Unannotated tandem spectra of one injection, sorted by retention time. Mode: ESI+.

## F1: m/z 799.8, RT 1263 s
800.0[808],781.4[93],768.6[131],753.1[371],726.5[572],651.5[322],618.5[691],608.4[154],605.2[335],601.4[999]

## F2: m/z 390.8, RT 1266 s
278.6[813],260.3[213],180.6[54],166.7[541],162.8[50],148.9[999],112.4[48]

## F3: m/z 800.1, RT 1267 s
800.0[999],780.1[204],770.3[371],764.0[498],758.9[240],756.9[978],737.6[943],691.2[118],669.9[559],653.9[80],620.5[643],603.9[743],524.7[608],433.1[342]

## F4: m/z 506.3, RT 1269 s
503.7[486],491.3[787],489.2[382],482.7[607],478.4[476],465.8[788],460.8[444],440.4[244],425.1[999],394.3[461],391.8[171],390.9[272],385.6[544],380.3[596],365.3[184],364.4[175],331.3[340],282.6[216],264.4[257],249.3[292],245.5[560],228.5[302]

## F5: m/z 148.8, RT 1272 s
148.7[273],134.5[268],130.7[47],116.6[999],84.8[44]

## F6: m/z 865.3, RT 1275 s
865.1[999],817.7[30],800.4[28],506.8[61],506.1[604],504.7[66],502.4[39],497.4[27],492.3[168],491.3[154],490.0[45],489.1[43],488.1[34],486.6[28],474.9[686],379.9[33],365.8[35],362.7[53],352.1[51],350.6[31],348.8[63],334.5[107]

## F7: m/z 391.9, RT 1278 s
278.6[923],260.3[360],259.3[58],166.7[463],162.8[42],149.9[30],148.9[999],112.4[30]

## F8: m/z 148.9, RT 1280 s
148.9[190],134.4[213],129.8[52],116.5[999],115.5[64],89.8[72]

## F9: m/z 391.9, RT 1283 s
278.6[999],260.4[398],259.4[36],180.6[44],166.7[422],166.1[49],163.0[35],148.9[803],112.6[42]

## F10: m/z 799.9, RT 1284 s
799.5[999],790.8[597],789.6[330],770.2[251],764.3[484],761.7[208],725.4[55],722.1[148],705.3[226],633.0[872],585.5[379],496.4[200],473.7[191]

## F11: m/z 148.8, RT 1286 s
148.8[395],134.5[269],129.7[47],116.6[999],115.3[32],102.7[32],101.5[31]

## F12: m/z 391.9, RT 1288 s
278.6[967],260.4[393],259.3[39],180.5[42],166.7[452],162.8[46],149.8[59],148.8[999],112.6[69]

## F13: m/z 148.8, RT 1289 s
148.8[275],134.5[161],130.7[35],129.4[31],116.5[999],115.8[90],101.6[67]

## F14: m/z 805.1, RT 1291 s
805.4[40],786.1[105],768.7[59],758.4[80],728.3[73],717.2[90],692.0[42],662.7[68],549.2[33],477.5[66],414.0[466],413.0[999],300.8[68]

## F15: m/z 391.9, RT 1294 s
278.6[956],260.3[345],259.6[72],166.6[452],149.9[48],148.9[999],112.7[43]

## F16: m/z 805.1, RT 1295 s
805.2[45],789.2[108],706.6[33],625.9[50],624.1[36],607.9[53],443.5[62],414.0[999],413.0[792]

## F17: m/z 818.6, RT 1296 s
804.4[340],801.2[270],799.8[864],790.8[218],787.7[426],772.4[428],757.8[333],706.8[999],697.3[540],639.6[587],623.4[886],557.0[457],489.6[460],474.7[149],468.1[943],427.6[581],374.7[533]

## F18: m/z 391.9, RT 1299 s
278.6[999],260.4[492],259.2[56],180.6[45],167.7[33],166.6[536],162.9[66],148.9[972]

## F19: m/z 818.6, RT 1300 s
818.4[307],816.8[271],781.9[85],774.0[147],772.0[500],759.9[92],727.9[41],704.2[329],685.2[64],654.3[78],638.9[129],635.0[999],608.3[122],460.2[65],427.9[97],416.6[205],400.6[71]

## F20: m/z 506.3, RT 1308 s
506.0[308],487.6[203],482.5[135],468.7[535],464.8[186],462.7[430],459.6[259],443.6[363],434.0[453],426.1[999],422.1[202],392.4[152],390.8[230],388.1[345],386.7[194],376.4[337],368.7[157],350.9[139],332.4[374],321.9[253],310.3[212],259.5[327]

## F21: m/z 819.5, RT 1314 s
801.1[228],773.8[96],773.1[999],761.9[156],751.0[393],735.0[324],723.8[207],718.8[271],711.5[564],705.8[109],698.9[268],652.8[130],624.0[180],602.7[283],528.2[235],506.6[186],495.3[124],488.0[175],464.9[145],435.5[196],428.6[193],396.1[365]

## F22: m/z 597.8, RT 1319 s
596.1[121],579.8[62],578.8[243],542.1[69],541.1[999],535.2[49],498.5[123],485.8[97],485.1[248],483.7[77],480.5[114],448.2[66],417.7[599],410.6[164],401.9[50],372.2[139],362.4[110],361.5[423],305.3[70],298.3[124],278.8[60],249.5[106]

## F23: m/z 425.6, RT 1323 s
425.8[337],410.5[449],407.2[320],392.6[463],386.1[784],369.9[353],353.2[125],346.5[120],313.7[999],312.7[361],275.3[242]

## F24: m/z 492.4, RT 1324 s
453.8[309],452.1[196],435.3[198],417.9[157],416.9[298],412.2[236],411.2[999],401.8[142],397.5[298],395.2[129],391.7[129],390.1[223],379.9[412],379.0[689],371.4[349],366.4[227],352.5[326],334.9[187],300.6[178],268.4[362],193.7[227],154.3[173]

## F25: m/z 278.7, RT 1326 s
277.0[57],257.0[261],248.4[229],246.9[72],232.7[145],219.0[42],204.5[999],201.2[111],188.8[71],180.6[74],166.6[781],165.9[59],162.9[140],149.0[411]

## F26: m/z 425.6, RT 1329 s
415.4[262],409.7[491],407.9[58],394.3[999],392.9[99],345.1[107],325.9[459]

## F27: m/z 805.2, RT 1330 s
805.1[240],789.2[77],787.4[111],767.9[100],744.9[116],731.1[39],666.1[46],606.0[32],603.3[73],557.2[66],504.6[39],488.9[54],439.7[70],414.0[888],413.0[999],378.3[55]

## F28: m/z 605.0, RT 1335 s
604.8[84],594.9[327],548.9[999],548.1[34],493.0[279],482.4[76],464.1[43],440.9[104],427.8[63],425.5[149],424.9[45],418.2[48],409.8[64],369.5[162],368.6[59],353.8[48],329.3[30]

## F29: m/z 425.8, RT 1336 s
425.9[999],406.7[619],384.9[300],372.5[811],369.2[504],344.0[401],314.3[160],254.1[547]

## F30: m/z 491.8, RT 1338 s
492.1[453],482.6[201],474.0[176],428.2[123],411.4[604],410.1[376],408.4[253],400.7[109],397.2[233],395.4[118],394.5[119],380.4[375],379.7[241],378.6[999],368.2[99],366.2[136],361.5[397],334.6[152],299.4[107],267.5[234],266.7[663],236.7[159]

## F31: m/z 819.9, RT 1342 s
820.2[999],817.5[835],804.9[407],803.0[300],787.2[308],756.4[279],754.9[217],707.2[388],698.6[505],685.3[325],684.5[225],664.1[307],638.8[624],623.3[432],582.7[228],520.1[284],503.9[367],456.5[267],441.0[211],436.2[318],428.4[415],414.1[222]

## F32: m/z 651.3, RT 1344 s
651.4[999],618.8[171],612.5[273],571.3[101],503.9[184],499.8[72],294.9[126]

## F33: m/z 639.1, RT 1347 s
639.0[999],622.3[350],620.6[113],610.3[53],540.8[207],511.2[131],509.1[94],506.1[223],497.1[125]

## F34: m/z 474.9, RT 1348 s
474.9[413],397.8[66],394.4[766],393.1[66],380.4[966],379.4[223],378.1[43],377.2[67],373.5[56],370.2[45],366.7[117],366.1[605],365.2[67],364.5[118],362.7[519],352.3[999],351.2[119],350.4[112],348.6[362],334.5[739],333.6[39],316.8[153]

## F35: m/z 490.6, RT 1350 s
490.3[116],473.1[68],460.5[34],449.9[39],410.6[201],409.8[85],406.5[55],386.6[44],381.7[41],378.6[999],377.8[125],377.1[119],372.4[61],364.2[50],356.7[42],348.8[48],298.4[80],280.6[148],266.7[586],221.8[74],204.7[34]

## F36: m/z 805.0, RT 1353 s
804.9[115],654.6[48],429.1[44],414.0[669],413.0[999],412.4[51]

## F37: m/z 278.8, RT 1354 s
278.9[635],261.7[113],250.6[356],236.0[180],212.7[130],204.3[275],180.6[57],166.6[999],165.9[58],149.6[149],148.9[662],120.8[240],110.6[118],104.6[160]

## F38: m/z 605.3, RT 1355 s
605.1[183],596.0[64],595.0[460],549.6[137],549.0[999],493.0[930],483.9[30],483.0[67],478.7[35],440.7[62],426.1[56],425.4[293],418.5[61],413.5[40],410.1[134],384.6[33],369.5[81],368.6[37],313.4[72],306.5[117],250.2[34]

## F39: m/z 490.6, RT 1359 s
482.7[115],481.3[100],479.1[65],473.0[39],458.7[73],430.4[56],410.2[367],408.4[114],400.0[112],395.1[63],378.7[999],376.6[61],364.7[52],332.4[44],310.3[126],301.4[44],298.3[145],266.6[500],229.3[31]

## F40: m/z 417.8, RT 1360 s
403.5[81],386.9[242],380.9[102],376.7[590],376.0[999],356.1[58],332.8[326],326.5[347],311.5[225],265.9[374],230.9[436],180.1[279],175.4[332],124.6[111]

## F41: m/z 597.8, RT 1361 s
578.8[152],542.0[69],541.1[999],523.1[60],518.5[85],497.9[91],485.1[288],466.8[62],417.7[287],416.4[110],410.6[97],402.0[96],387.5[48],371.9[63],362.3[91],361.4[153],354.5[68],353.0[56],306.5[60],305.6[154],298.5[113],249.7[57]

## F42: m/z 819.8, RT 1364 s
819.7[800],810.5[369],804.0[488],798.8[272],790.8[361],787.2[235],773.0[877],755.0[359],740.6[365],714.2[370],704.8[216],686.5[211],636.4[999],603.9[289],505.7[131],466.2[782],428.9[81],426.8[366],402.4[414]

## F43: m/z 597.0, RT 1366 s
595.3[143],593.8[165],578.5[401],570.3[152],541.7[252],541.0[999],484.8[316],484.0[143],470.1[170],466.6[215],462.7[264],417.4[940],415.8[136],412.9[279],409.6[264],386.1[202],368.7[166],361.5[336],354.0[735],298.5[208],242.1[143],186.4[463]

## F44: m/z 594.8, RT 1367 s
595.1[999],563.3[46],526.6[275],524.3[205],514.2[288],476.8[710],475.5[26],471.2[154],446.9[131],433.7[492],396.8[746],290.0[453]

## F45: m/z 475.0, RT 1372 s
474.9[546],425.9[77],422.3[51],397.8[44],394.3[662],380.3[999],379.2[219],377.9[36],376.6[56],374.3[33],369.7[58],366.4[656],365.6[137],364.9[50],363.9[34],362.7[482],352.3[744],351.3[125],350.4[49],348.6[250],334.5[810],316.8[151]

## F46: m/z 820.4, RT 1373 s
820.4[604],801.5[124],796.9[668],792.3[474],774.6[126],728.1[85],691.3[383],689.6[999],574.9[249],571.2[402],568.7[571],537.4[306],534.4[119],509.9[474],485.4[367],428.7[182],412.9[266],385.3[400],383.1[585],282.1[581]

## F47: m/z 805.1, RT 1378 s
805.1[214],789.7[93],775.0[31],764.9[49],742.1[68],741.0[67],678.7[51],608.9[74],414.0[999],413.0[953]

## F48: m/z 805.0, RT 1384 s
805.1[144],682.1[53],622.5[86],413.9[756],412.9[999]

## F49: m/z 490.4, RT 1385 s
490.5[111],483.9[69],473.8[67],473.0[179],444.4[55],425.4[238],410.9[255],410.1[230],409.4[295],395.9[67],393.6[124],387.2[58],381.8[57],378.7[999],377.3[63],364.4[57],350.5[79],343.1[126],297.2[77],266.5[821],248.9[276],217.0[78]

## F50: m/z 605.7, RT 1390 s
595.9[41],594.9[105],549.2[999],493.1[449],436.7[30],426.4[46],425.5[197],370.0[33],369.3[46]

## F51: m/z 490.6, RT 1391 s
490.7[110],481.9[97],458.7[59],428.1[229],418.6[178],410.3[443],409.6[258],408.2[120],391.3[67],378.6[999],364.9[53],351.1[126],336.4[95],312.6[117],297.1[75],284.3[82],280.4[153],266.5[707],248.5[64],247.6[71],222.5[70],212.4[90]

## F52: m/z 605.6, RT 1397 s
595.8[42],594.9[175],549.2[999],493.1[554],426.2[97],425.6[216],409.9[37],369.7[102],313.6[46]

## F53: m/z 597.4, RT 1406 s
595.6[131],580.0[179],579.0[512],541.9[99],541.2[999],499.5[79],498.2[456],485.1[410],480.8[80],480.1[72],466.7[262],417.5[749],410.5[130],386.4[210],372.2[95],361.7[585],354.7[221],305.6[438],298.4[194],278.6[81],249.6[103],200.4[66]

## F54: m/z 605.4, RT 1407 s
605.1[112],594.9[234],549.2[999],493.1[487],482.8[34],437.0[41],426.2[61],425.6[182],410.1[30],369.7[58]

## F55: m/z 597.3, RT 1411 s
595.6[65],579.8[114],578.8[400],541.2[999],498.4[113],497.5[73],484.9[363],484.1[224],480.3[98],467.8[66],466.7[161],417.7[642],390.9[57],361.8[877],361.0[118],354.5[234],305.4[408],298.6[119],249.6[280],242.6[173],193.5[75],186.7[58]

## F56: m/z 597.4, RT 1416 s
579.9[115],579.0[386],560.9[70],541.2[999],498.4[197],497.8[77],485.2[259],484.3[94],480.3[82],467.8[112],466.7[173],466.1[72],417.7[751],386.4[116],361.8[380],354.5[316],305.7[537],299.1[67],298.2[117],249.5[147],242.5[86],193.4[150]

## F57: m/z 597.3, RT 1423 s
595.6[153],580.0[239],578.9[612],541.3[866],498.4[563],497.1[153],485.3[422],484.3[222],481.5[150],467.8[143],466.7[475],418.3[214],417.6[959],410.7[240],386.4[139],361.8[999],354.6[645],305.7[546],298.4[186],249.7[428],193.5[136],186.7[119]

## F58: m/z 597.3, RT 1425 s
579.9[140],578.8[462],541.3[999],499.2[83],498.2[235],485.1[469],483.5[91],480.7[99],466.7[286],418.1[255],417.4[515],410.5[70],402.2[76],386.5[145],362.2[112],361.6[538],354.7[355],305.8[477],298.7[244],249.4[142],242.4[115],193.8[97]

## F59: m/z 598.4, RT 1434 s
579.8[115],579.0[116],542.2[204],541.5[999],540.8[48],497.8[50],485.5[421],467.8[56],466.8[69],418.4[362],417.6[218],410.5[73],386.4[61],362.4[202],361.6[168],355.5[69],354.7[145],306.5[48],305.5[141],298.5[117],243.4[50],242.5[48]

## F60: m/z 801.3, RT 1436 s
782.9[134],751.9[189],734.6[503],676.9[869],643.7[624],497.5[999],445.2[329]

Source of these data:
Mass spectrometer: LCQ Advantage
Treatment: untreated
Run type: medium control
Data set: Biofilm inhibitor taurolithocholic acid alters colony morphology, specialized metabolism, and virulence of Pseudomonas aeruginosa
Repository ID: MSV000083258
